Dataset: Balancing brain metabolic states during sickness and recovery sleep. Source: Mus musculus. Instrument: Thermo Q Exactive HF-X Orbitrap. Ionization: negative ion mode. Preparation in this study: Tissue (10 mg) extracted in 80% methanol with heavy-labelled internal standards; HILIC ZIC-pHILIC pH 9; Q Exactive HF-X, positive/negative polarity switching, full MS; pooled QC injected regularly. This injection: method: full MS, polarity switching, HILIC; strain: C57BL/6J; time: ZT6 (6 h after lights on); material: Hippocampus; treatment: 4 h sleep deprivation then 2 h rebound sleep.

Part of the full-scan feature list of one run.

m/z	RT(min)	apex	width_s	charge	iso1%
93.034	0.16	4.2e6	10	-	-
106.041	0.16	2.1e6	5	-	-
93.001	0.16	7.6e5	7	-	-
73.029	0.20	2.9e6	10	-	-
121.029	0.22	4.5e6	16	-	-
87.045	0.22	3.8e6	18	-	-
166.993	0.28	9.9e5	8	-	-
112.051	0.30	1.4e6	9	-	-
93.001	0.30	8.2e5	10	-	-
93.034	0.35	4.0e6	6	-	-
121.029	0.39	4.5e6	5	-	-
106.041	0.39	1.5e6	9	-	-
166.993	0.39	9.7e5	7	-	-
93.034	0.41	4.4e6	18	-	-
73.029	0.41	2.8e6	24	-	-
182.964	0.41	5.7e5	17	-	-
101.061	0.43	4.6e6	16	-	-
123.021	0.43	4.3e5	10	-	-
166.993	0.47	1.1e6	9	-	-
107.036	0.47	5.6e5	16	-	-
132.056	0.47	4.1e5	13	-	-
91.030	0.47	4.0e5	13	-	-
112.051	0.49	1.4e6	7	-	-
143.107	0.56	3.5e6	6	-	-
138.019	0.56	3.4e6	23	-	-
171.139	0.56	1.7e6	31	-	-
165.040	0.56	6.5e5	11	-	-
123.021	0.56	4.6e5	8	-	-
128.035	0.58	4.7e6	13	-	-
121.029	0.58	4.5e6	15	-	-
96.969	0.58	2.2e6	44	-	-
112.051	0.58	1.3e6	5	-	-
166.993	0.58	1.2e6	16	-	-
106.041	0.66	3.4e6	7	-	-
91.030	0.66	3.8e5	7	-	-
93.034	0.68	4.2e6	10	-	-
165.040	0.68	6.4e5	9	-	-
93.001	0.70	7.3e5	6	-	-
87.045	0.71	3.7e6	7	-	-
101.060	0.73	4.6e6	22	-	-
128.035	0.75	4.3e6	9	-	-
121.029	0.75	4.3e6	6	-	-
93.034	0.75	4.2e6	7	-	-
138.019	0.75	3.5e6	16	-	-
93.001	0.75	7.9e5	7	-	-
143.107	0.77	3.5e6	13	-	-
78.959	0.79	4.6e5	18	-	-
112.051	0.81	1.5e6	15	-	-
123.021	0.81	4.3e5	15	-	-
87.045	0.83	3.9e6	16	-	-
121.029	0.87	4.5e6	13	-	-
143.107	0.87	3.6e6	8	-	-
151.040	0.92	4.3e6	27	-	-
174.040	0.92	2.9e6	13	-	-
93.034	0.94	4.3e6	14	-	-
138.019	0.94	3.5e6	9	-	-
73.029	0.94	2.9e6	10	-	-
93.001	0.94	7.7e5	63	-	-
165.040	0.94	6.4e5	11	-	-
182.964	0.94	6.1e5	26	-	-
157.123	1.06	4.4e6	15	-	-
93.034	1.06	4.2e6	15	-	-
171.139	1.06	1.6e6	17	-	-
123.021	1.06	4.4e5	17	-	-
101.060	1.08	4.5e6	34	-	-
143.107	1.08	3.5e6	21	-	-
138.019	1.08	3.4e6	13	-	-
73.029	1.08	2.8e6	19	-	-
89.024	1.08	1.7e6	22	-	-
84.009	1.15	1.2e6	43	-	-
128.035	1.17	4.2e6	7	-	-
89.024	1.19	1.7e6	5	-	-
87.045	1.21	4.0e6	6	-	-
473.282	1.23	2.1e6	9	1	34
421.226	1.23	1.9e6	9	1	23
865.502	1.23	9.7e5	7	1	56
353.215	1.23	6.6e5	9	1	31
334.225	1.23	5.0e5	7	2	34
293.179	1.25	4.7e6	9	1	16
106.041	1.25	4.3e6	4	-	-
534.983	1.25	3.9e6	10	1	15
506.988	1.25	2.6e6	10	1	10
442.992	1.25	2.4e6	10	1	12
309.174	1.25	9.0e5	9	-	-
513.274	1.25	7.9e5	9	1	26
810.529	1.25	6.8e5	8	1	43
279.163	1.25	6.7e5	12	-	-
878.498	1.25	6.2e5	6	1	44
353.200	1.25	6.0e5	9	-	-
412.982	1.25	5.6e5	11	-	-
337.184	1.25	4.3e5	8	-	-
882.529	1.25	4.1e5	6	-	-
81.297	1.25	4.0e5	10	-	-
307.194	1.25	3.9e5	8	-	-
77.794	1.25	3.5e5	9	-	-
337.205	1.25	3.3e5	9	-	-
81.298	1.25	3.3e5	9	-	-
381.231	1.25	3.3e5	11	-	-
358.241	1.25	3.3e5	12	-	-
397.225	1.25	3.2e5	11	-	-
885.550	1.27	1.8e6	6	1	47
883.534	1.27	1.0e6	6	1	38
786.529	1.27	9.3e5	7	1	44
788.545	1.27	8.7e5	8	1	43
323.168	1.27	5.9e5	10	-	-
329.248	1.27	4.7e5	10	-	-
362.236	1.27	4.5e5	10	-	-
832.513	1.27	4.2e5	8	1	78
77.793	1.27	3.8e5	11	-	-
121.029	1.28	4.2e6	22	-	-
333.256	1.28	2.8e6	9	1	24
416.760	1.28	1.6e6	8	2	54
331.263	1.28	1.5e6	10	1	22
132.056	1.28	1.3e6	10	-	-
555.272	1.28	1.0e6	9	1	32
309.279	1.28	9.3e5	8	-	-
136.051	1.28	6.5e5	10	-	-
546.319	1.28	6.5e5	8	-	-
857.518	1.28	5.8e5	8	1	62
76.060	1.28	5.7e5	10	-	-
307.263	1.28	5.5e5	12	-	-
133.052	1.28	4.8e5	12	-	-
760.512	1.28	4.7e5	7	-	-
76.060	1.28	4.6e5	10	-	-
309.152	1.28	4.0e5	10	-	-
277.184	1.28	3.9e5	20	-	-
531.272	1.28	3.9e5	9	-	-
392.760	1.28	3.7e5	8	-	-
183.010	1.28	3.5e5	10	-	-
369.300	1.28	3.2e5	9	-	-
341.269	1.28	3.0e5	10	-	-
279.232	1.30	4.3e6	10	1	19
305.247	1.30	2.7e6	10	1	18
75.809	1.30	2.6e6	9	-	-
253.217	1.30	2.5e6	10	1	18
75.810	1.30	2.3e6	10	-	-
107.036	1.30	1.9e6	10	-	-
241.217	1.30	1.5e6	20	1	24
89.024	1.30	1.4e6	9	-	-
509.287	1.30	1.2e6	11	1	28
163.062	1.30	9.9e5	8	-	-
121.052	1.30	9.0e5	7	-	-
148.051	1.30	7.4e5	10	-	-
267.232	1.30	7.1e5	10	-	-
145.052	1.30	6.7e5	9	-	-
447.133	1.30	5.8e5	9	1	32
70.313	1.30	5.3e5	9	-	-
70.313	1.30	4.6e5	9	-	-
177.078	1.30	4.5e5	11	-	-
150.067	1.30	4.5e5	11	-	-
118.041	1.30	4.2e5	9	-	-
159.067	1.30	4.0e5	10	-	-
259.243	1.30	3.9e5	9	-	-
295.137	1.30	3.9e5	8	-	-
295.227	1.30	3.8e5	20	-	-
138.067	1.30	3.3e5	13	-	-
162.067	1.30	3.2e5	9	-	-
806.497	1.30	3.1e5	9	-	-
483.272	1.30	3.1e5	11	-	-
227.201	1.32	4.6e6	10	1	14
270.207	1.32	1.9e6	12	1	22
299.258	1.32	1.5e6	21	1	20
301.217	1.32	1.0e6	11	1	24
248.079	1.32	9.4e5	8	2	38
297.148	1.32	3.3e5	6	-	-
275.201	1.32	3.1e5	10	-	-
277.217	1.32	3.0e5	13	-	-
83.025	1.34	2.5e6	7	-	-
790.539	1.34	2.4e6	7	1	54
109.040	1.34	2.2e6	9	-	-
277.180	1.34	2.0e6	12	1	28
774.544	1.34	1.3e6	8	1	51
91.030	1.34	1.1e6	9	-	-
772.528	1.34	1.0e6	8	1	48
82.041	1.34	9.9e5	8	-	-
303.188	1.34	9.9e5	6	1	24
92.025	1.34	9.4e5	9	-	-
269.212	1.34	8.9e5	11	1	25
750.544	1.34	8.4e5	4	1	41
293.175	1.34	8.0e5	11	-	-
120.056	1.34	7.7e5	11	-	-
271.227	1.34	6.6e5	11	-	-
147.067	1.34	6.0e5	9	-	-
111.056	1.34	5.4e5	4	-	-
134.036	1.34	5.4e5	11	-	-
110.036	1.34	4.8e5	11	-	-
131.036	1.34	4.7e5	12	-	-
105.045	1.34	4.6e5	10	-	-
122.036	1.34	4.6e5	12	-	-
319.227	1.34	4.3e5	8	-	-
97.040	1.34	4.3e5	8	-	-
722.512	1.34	4.2e5	12	1	56
130.041	1.34	3.9e5	13	-	-
157.051	1.34	3.9e5	26	-	-
95.025	1.34	3.7e5	10	-	-
199.170	1.36	4.0e6	11	1	12
746.513	1.36	2.4e6	9	1	49
762.507	1.36	2.3e6	8	1	49
766.539	1.36	2.3e6	7	1	46
748.529	1.36	1.2e6	10	1	54
